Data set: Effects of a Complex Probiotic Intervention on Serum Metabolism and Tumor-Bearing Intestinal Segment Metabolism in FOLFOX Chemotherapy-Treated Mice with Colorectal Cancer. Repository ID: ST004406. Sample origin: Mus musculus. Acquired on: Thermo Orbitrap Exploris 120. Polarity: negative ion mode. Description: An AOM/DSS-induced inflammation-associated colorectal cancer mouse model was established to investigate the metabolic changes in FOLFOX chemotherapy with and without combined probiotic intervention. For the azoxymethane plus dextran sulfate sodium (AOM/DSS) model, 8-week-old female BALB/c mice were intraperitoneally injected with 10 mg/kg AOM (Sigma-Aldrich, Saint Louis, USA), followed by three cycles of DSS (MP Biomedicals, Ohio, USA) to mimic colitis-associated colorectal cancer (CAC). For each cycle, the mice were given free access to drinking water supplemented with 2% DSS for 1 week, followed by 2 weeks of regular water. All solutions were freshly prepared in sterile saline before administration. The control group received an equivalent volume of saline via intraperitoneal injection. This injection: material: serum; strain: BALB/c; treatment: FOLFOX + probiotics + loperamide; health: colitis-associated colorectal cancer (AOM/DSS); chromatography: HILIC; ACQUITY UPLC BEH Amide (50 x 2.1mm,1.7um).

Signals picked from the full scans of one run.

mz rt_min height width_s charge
88.040 3.18 2.8e5 3 -
341.083 3.18 2.6e5 6 1
173.056 3.18 2.0e5 3 -
131.046 3.18 1.7e5 3 -
253.056 3.18 6.0e4 6 -
341.011 3.18 5.5e4 7 -
133.014 3.18 3.8e4 11 -
236.004 3.18 3.1e4 9 -
145.061 3.18 2.7e4 4 -
102.056 3.19 1.2e5 4 -
458.908 3.21 3.3e4 8 -
170.057 3.21 3.2e4 5 -
170.942 3.21 2.8e4 4 -
556.885 3.21 2.4e4 9 -
199.097 3.22 1.7e5 4 -
271.155 3.22 8.2e4 3 -
360.931 3.22 3.6e4 6 -
359.098 3.23 7.2e4 3 -
200.052 3.23 4.5e4 3 -
124.984 3.23 3.1e4 3 -
201.113 3.25 2.0e5 3 -
254.015 3.25 6.1e4 8 -
442.934 3.26 3.1e4 4 -
262.954 3.27 5.2e4 3 -
229.082 3.27 4.8e4 12 -
373.009 3.30 1.6e6 7 -
537.014 3.30 1.4e6 7 -
171.027 3.30 1.4e6 8 -
1091.971 3.30 1.1e6 5 -
792.981 3.30 1.0e6 6 -
649.007 3.30 8.9e5 7 -
511.025 3.30 6.0e5 8 -
335.032 3.30 5.9e5 6 -
731.010 3.30 5.7e5 5 -
553.011 3.30 2.9e5 7 -
455.012 3.31 2.0e6 5 -
1161.493 3.31 1.8e6 5 -
1038.990 3.31 1.1e6 5 -
485.001 3.31 8.1e5 7 -
744.010 3.31 6.5e5 4 -
715.538 3.31 5.2e5 3 -
783.024 3.31 5.0e5 5 -
82.003 3.31 4.6e5 8 -
104.890 3.31 4.6e5 3 -
1168.694 3.31 4.3e5 3 -
76.256 3.31 3.6e5 3 -
97.672 3.33 1.7e6 4 -
70.449 3.33 1.6e6 5 -
79.560 3.33 1.3e6 5 -
619.017 3.33 1.3e6 6 -
91.222 3.33 1.2e6 5 -
701.019 3.33 1.2e6 5 -
100.334 3.33 1.1e6 5 -
106.783 3.33 1.0e6 4 -
1168.361 3.33 9.3e5 3 -
291.006 3.33 9.1e5 7 -
1097.713 3.33 9.0e5 5 -
1152.384 3.33 8.7e5 2 -
85.335 3.33 6.5e5 3 -
115.895 3.33 6.3e5 3 -
103.558 3.33 5.5e5 3 -
108.114 3.33 5.4e5 3 -
483.043 3.33 5.4e5 5 -
117.258 3.33 5.2e5 5 -
88.671 3.33 5.2e5 4 -
118.557 3.33 4.9e5 3 -
826.015 3.33 4.7e5 3 -
715.996 3.33 4.7e5 3 -
663.043 3.33 4.7e5 3 -
1152.721 3.33 4.7e5 4 -
908.017 3.33 4.5e5 3 -
253.029 3.33 4.5e5 3 -
124.001 3.33 3.6e5 9 -
95.778 3.33 3.5e5 4 -
93.116 3.33 3.4e5 3 -
1179.719 3.34 9.6e5 4 -
417.035 3.34 9.0e5 6 -
109.445 3.34 8.9e5 5 -
499.038 3.34 8.4e5 5 -
1160.374 3.34 7.6e5 3 -
94.447 3.34 5.9e5 3 -
96.757 3.34 5.4e5 5 -
89.891 3.34 5.2e5 4 -
306.013 3.34 4.8e5 6 -
96.755 3.34 4.6e5 4 -
97.783 3.34 4.6e5 4 -
581.040 3.34 4.4e5 5 -
137.759 3.34 4.3e5 5 -
86.667 3.34 4.3e5 4 -
155.032 3.34 4.2e5 7 -
565.046 3.34 3.3e5 4 -
1038.488 3.35 1.8e6 5 -
945.005 3.35 1.7e6 5 -
1120.492 3.35 1.6e6 5 -
127.001 3.35 1.5e6 9 -
82.111 3.35 1.3e6 6 -
673.025 3.35 1.3e6 7 -
567.004 3.35 9.7e5 7 -
77.555 3.35 5.6e5 5 -
401.041 3.35 4.5e5 5 -
264.015 3.35 3.6e5 10 -
1079.490 3.36 1.6e6 5 2
1131.969 3.36 1.6e6 3 2
72.999 3.36 1.6e6 7 -
1050.469 3.36 1.4e6 5 -
968.466 3.36 1.4e6 4 -
1173.475 3.36 1.1e6 5 -
676.990 3.36 9.5e5 7 2
1021.449 3.36 8.3e5 3 -
1184.952 3.36 8.0e5 5 -
1144.455 3.36 6.4e5 3 -
710.477 3.37 1.9e6 5 2
594.987 3.37 1.8e6 3 -
897.942 3.37 1.7e6 3 1
1020.948 3.37 1.7e6 3 -
927.465 3.37 1.6e6 3 2
669.477 3.37 1.6e6 4 2
938.944 3.37 1.6e6 3 -
635.988 3.37 1.6e6 4 -
979.946 3.37 1.4e6 5 2
845.461 3.37 1.4e6 3 2
1102.948 3.37 1.4e6 3 -
575.493 3.37 1.4e6 7 -
1061.948 3.37 1.3e6 3 2
1114.930 3.37 1.2e6 3 -
533.990 3.37 1.1e6 7 -
804.461 3.37 1.1e6 5 -
1143.951 3.37 1.1e6 6 -
898.444 3.37 8.9e5 3 -
942.995 3.37 8.5e5 7 -
553.985 3.37 8.4e5 8 -
402.998 3.37 6.7e5 8 -
823.955 3.37 6.6e5 3 -
1103.451 3.37 6.5e5 5 -
595.490 3.37 6.1e5 8 -
636.491 3.37 5.4e5 7 -
1074.430 3.37 5.4e5 3 -
1155.934 3.37 5.2e5 3 -
101.024 3.37 4.6e5 15 -
607.470 3.37 3.3e5 4 -
116.972 3.37 3.0e5 4 -
744.062 3.38 2.0e6 2 -
647.970 3.38 1.8e6 4 -
729.972 3.38 1.7e6 3 2
688.971 3.38 1.5e6 3 2
856.941 3.38 1.1e6 4 2
884.953 3.38 1.1e6 5 -
950.924 3.38 1.1e6 3 1
1073.929 3.38 1.1e6 3 -
1032.927 3.38 1.1e6 3 -
966.956 3.38 9.5e5 4 -
774.938 3.38 8.8e5 4 -
991.926 3.38 8.4e5 3 -
722.458 3.38 8.4e5 3 -
763.459 3.38 8.0e5 3 2
782.955 3.38 7.7e5 3 -
639.954 3.38 7.6e5 5 -
389.999 3.38 7.2e5 8 -
802.950 3.38 7.0e5 5 -
939.446 3.38 6.9e5 3 -
587.474 3.38 6.9e5 4 -
681.457 3.38 6.5e5 3 -
909.924 3.38 6.1e5 3 -
472.002 3.38 5.7e5 7 -
1048.960 3.38 4.9e5 7 -
337.235 3.38 4.9e5 9 -
141.032 3.38 4.1e5 4 -
532.981 3.39 1.8e6 6 -
604.018 3.39 1.3e6 3 -
606.968 3.39 1.3e6 3 -
815.940 3.39 1.1e6 3 -
545.970 3.39 8.5e5 5 -
642.486 3.39 8.0e5 2 -
456.044 3.39 8.0e5 3 -
538.046 3.39 7.9e5 3 -
733.938 3.39 7.8e5 4 -
741.952 3.39 6.4e5 3 -
700.951 3.39 5.1e5 4 -
141.031 3.39 5.0e5 9 -
904.979 3.39 4.3e5 2 -
816.442 3.39 4.2e5 3 -
648.471 3.39 4.1e5 4 -
835.937 3.39 3.2e5 3 -
827.921 3.39 3.1e5 4 -
951.428 3.39 2.8e5 4 2
601.486 3.39 2.8e5 3 -
869.424 3.39 2.5e5 3 2
974.888 3.39 1.9e5 4 -
173.017 3.40 1.2e6 3 -
622.078 3.40 1.0e6 2 -
704.081 3.40 8.8e5 2 -
522.015 3.40 7.3e5 3 -
119.016 3.40 5.8e5 3 -
215.039 3.40 5.5e5 3 -
659.949 3.40 4.4e5 5 -
720.948 3.40 3.9e5 5 -
745.918 3.40 3.6e5 4 -
794.934 3.40 3.1e5 3 -
618.949 3.40 3.1e5 6 -
292.038 3.40 2.1e5 3 -
